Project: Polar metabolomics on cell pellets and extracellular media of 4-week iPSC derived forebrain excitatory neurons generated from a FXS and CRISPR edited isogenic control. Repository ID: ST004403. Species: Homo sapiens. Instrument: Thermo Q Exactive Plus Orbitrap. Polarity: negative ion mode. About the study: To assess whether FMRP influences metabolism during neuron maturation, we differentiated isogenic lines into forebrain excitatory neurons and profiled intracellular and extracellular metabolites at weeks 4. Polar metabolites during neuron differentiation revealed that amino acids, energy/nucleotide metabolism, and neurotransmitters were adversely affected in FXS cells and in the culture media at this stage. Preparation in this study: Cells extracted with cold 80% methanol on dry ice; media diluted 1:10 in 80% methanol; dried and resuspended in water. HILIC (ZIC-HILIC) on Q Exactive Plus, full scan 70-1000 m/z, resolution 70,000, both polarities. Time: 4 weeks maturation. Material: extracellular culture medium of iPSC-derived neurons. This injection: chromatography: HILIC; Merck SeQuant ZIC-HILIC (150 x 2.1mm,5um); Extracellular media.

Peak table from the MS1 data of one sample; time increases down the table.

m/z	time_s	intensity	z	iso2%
218.104	665	3.3e5	-	-
219.088	665	3.1e5	-	-
187.073	665	3.0e5	-	-
167.057	665	2.8e5	-	-
144.019	665	2.7e5	-	-
197.083	665	2.7e5	-	-
197.057	665	2.7e5	-	-
201.089	665	2.7e5	-	-
160.070	665	2.6e5	-	-
206.068	665	2.4e5	-	-
127.014	665	2.4e5	-	-
174.041	665	2.3e5	-	-
125.071	665	2.2e5	-	-
194.056	665	2.2e5	-	-
174.030	665	2.2e5	-	-
181.051	665	2.1e5	-	-
96.044	665	2.1e5	-	-
125.035	667	1.4e6	-	-
86.023	667	1.3e6	-	-
111.019	667	1.2e6	-	-
111.055	667	1.1e6	-	-
94.003	667	1.0e6	-	-
97.039	667	9.8e5	-	-
123.019	667	9.2e5	-	-
166.061	667	8.7e5	-	-
138.030	667	8.6e5	-	-
113.034	667	7.1e5	-	-
96.008	667	6.1e5	-	-
174.078	667	5.7e5	-	-
76.003	667	5.3e5	-	-
104.024	667	5.1e5	-	-
117.045	667	4.0e5	-	-
123.030	667	3.5e5	-	-
94.040	667	3.2e5	-	-
168.041	667	3.1e5	-	-
76.987	667	2.8e5	-	-
93.044	667	2.8e5	-	-
141.066	667	2.6e5	-	-
100.998	667	2.2e5	-	-
164.057	667	2.2e5	-	-
168.077	667	2.1e5	-	-
138.066	668	1.4e6	-	-
134.071	668	7.8e5	-	-
140.045	668	7.2e5	-	-
179.057	668	6.7e5	-	-
164.082	668	6.7e5	-	-
200.057	668	6.7e5	-	-
146.054	668	6.1e5	-	-
176.046	668	6.1e5	-	-
160.062	668	6.1e5	-	-
98.035	668	5.3e5	-	-
177.041	668	5.1e5	-	-
199.073	668	4.8e5	-	-
79.029	668	4.4e5	-	-
84.019	668	3.4e5	-	-
100.003	668	3.4e5	-	-
153.030	668	3.2e5	-	-
95.060	668	3.1e5	-	-
149.071	668	2.4e5	-	-
126.019	668	2.3e5	-	-
178.073	668	2.3e5	-	-
213.089	670	8.9e5	-	-
228.089	670	8.7e5	-	-
119.060	670	7.4e5	-	-
225.089	670	6.6e5	1	-
176.057	670	6.3e5	-	-
151.062	670	5.7e5	-	-
241.084	670	5.6e5	1	24
237.089	670	5.3e5	-	-
243.100	670	5.2e5	-	-
230.105	670	5.2e5	1	-
255.100	670	5.1e5	-	-
239.105	670	4.7e5	-	-
147.055	670	4.6e5	-	-
188.093	670	4.4e5	-	-
242.105	670	4.3e5	1	-
223.074	670	4.2e5	-	-
229.084	670	4.2e5	-	-
240.089	670	4.2e5	-	-
148.062	670	3.8e5	-	-
227.105	670	3.8e5	-	-
232.084	670	3.7e5	-	-
230.068	670	3.7e5	-	-
108.032	670	3.6e5	-	-
115.050	670	3.6e5	-	-
134.046	670	3.6e5	-	-
246.100	670	3.4e5	-	-
244.084	670	3.2e5	-	-
84.027	670	3.2e5	-	-
224.094	670	3.2e5	-	-
220.084	670	3.1e5	-	-
149.082	670	3.0e5	-	-
119.043	670	2.9e5	-	-
234.100	670	2.9e5	-	-
257.116	670	2.8e5	-	-
267.100	670	2.8e5	-	-
252.100	670	2.7e5	-	-
269.116	670	2.7e5	-	-
139.014	670	2.7e5	-	-
186.041	670	2.6e5	-	-
164.065	670	2.6e5	-	-
123.066	670	2.5e5	-	-
107.060	670	2.5e5	-	-
227.068	670	2.4e5	-	-
167.045	670	2.3e5	-	-
231.089	670	2.3e5	-	-
231.100	670	2.3e5	-	-
258.100	670	2.3e5	-	-
251.105	670	2.2e5	1	-
281.116	670	2.2e5	-	-
207.052	670	2.2e5	-	-
190.081	670	2.2e5	-	-
99.055	670	2.2e5	-	-
263.125	677	1.0e6	-	-
90.008	690	1.2e6	-	-
107.024	690	1.2e6	-	-
108.019	690	1.1e6	-	-
189.078	690	1.0e6	1	-
93.008	690	8.5e5	-	-
149.046	690	8.4e5	-	-
172.062	690	8.2e5	-	-
202.073	690	7.5e5	-	-
173.046	690	7.5e5	-	-
214.073	690	6.2e5	-	-
164.046	690	5.9e5	-	-
184.062	690	5.8e5	-	-
216.089	690	5.5e5	-	-
117.020	690	5.2e5	-	-
150.030	690	5.1e5	-	-
188.057	690	5.0e5	-	-
178.061	690	5.0e5	-	-
158.046	690	4.9e5	-	-
174.066	690	4.7e5	-	-
228.089	690	4.5e5	-	-
225.089	690	4.5e5	-	-
213.089	690	4.4e5	-	-
161.082	690	4.4e5	-	-
120.019	690	4.1e5	-	-
200.094	690	4.1e5	-	-
135.030	690	4.0e5	-	-
94.003	690	3.8e5	-	-
159.030	690	3.7e5	-	-
164.082	690	3.7e5	-	-
196.062	690	3.7e5	-	-
140.046	690	3.6e5	-	-
147.030	690	3.5e5	-	-
160.062	690	3.5e5	-	-
176.046	690	3.4e5	-	-
200.057	690	3.4e5	-	-
135.067	690	3.3e5	-	-
230.105	690	3.3e5	-	-
158.035	690	3.2e5	-	-
142.040	690	3.1e5	-	-
162.078	690	3.1e5	-	-
199.062	690	3.1e5	-	-
155.035	690	3.0e5	-	-
132.019	690	3.0e5	-	-
172.051	690	2.9e5	-	-
149.035	690	2.9e5	-	-
176.082	690	2.8e5	-	-
135.019	690	2.8e5	-	-
211.073	690	2.8e5	-	-
177.041	690	2.7e5	-	-
151.062	690	2.7e5	-	-
176.057	690	2.7e5	-	-
143.036	690	2.6e5	-	-
185.046	690	2.6e5	-	-
162.030	690	2.5e5	-	-
229.084	690	2.4e5	-	-
243.100	690	2.4e5	-	-
199.073	690	2.3e5	-	-
240.089	690	2.3e5	-	-
182.047	690	2.2e5	-	-
131.081	693	8.6e5	-	-
96.968	696	7.1e5	-	-
78.958	697	3.6e5	-	-
117.020	700	3.1e5	-	-
94.003	700	2.7e5	-	-
121.028	706	4.3e5	-	-
234.872	706	3.8e5	-	-
238.870	706	4.5e5	-	-
232.084	707	2.4e5	-	-
237.871	709	4.2e5	-	-
239.871	709	2.8e5	-	-
236.870	709	2.4e5	-	-
240.871	710	5.6e5	-	-
242.873	710	2.3e5	-	-
143.107	713	5.9e5	-	-
84.019	722	3.3e5	-	-
95.060	722	2.7e5	-	-
141.030	722	2.6e5	-	-
141.020	722	2.1e5	-	-
125.035	723	1.4e6	-	-
146.035	723	1.3e6	-	-
177.077	723	1.3e6	-	-
161.046	723	1.3e6	-	-
138.066	723	1.1e6	-	-
216.089	723	1.1e6	-	-
117.020	723	1.1e6	-	-
152.046	723	1.0e6	-	-
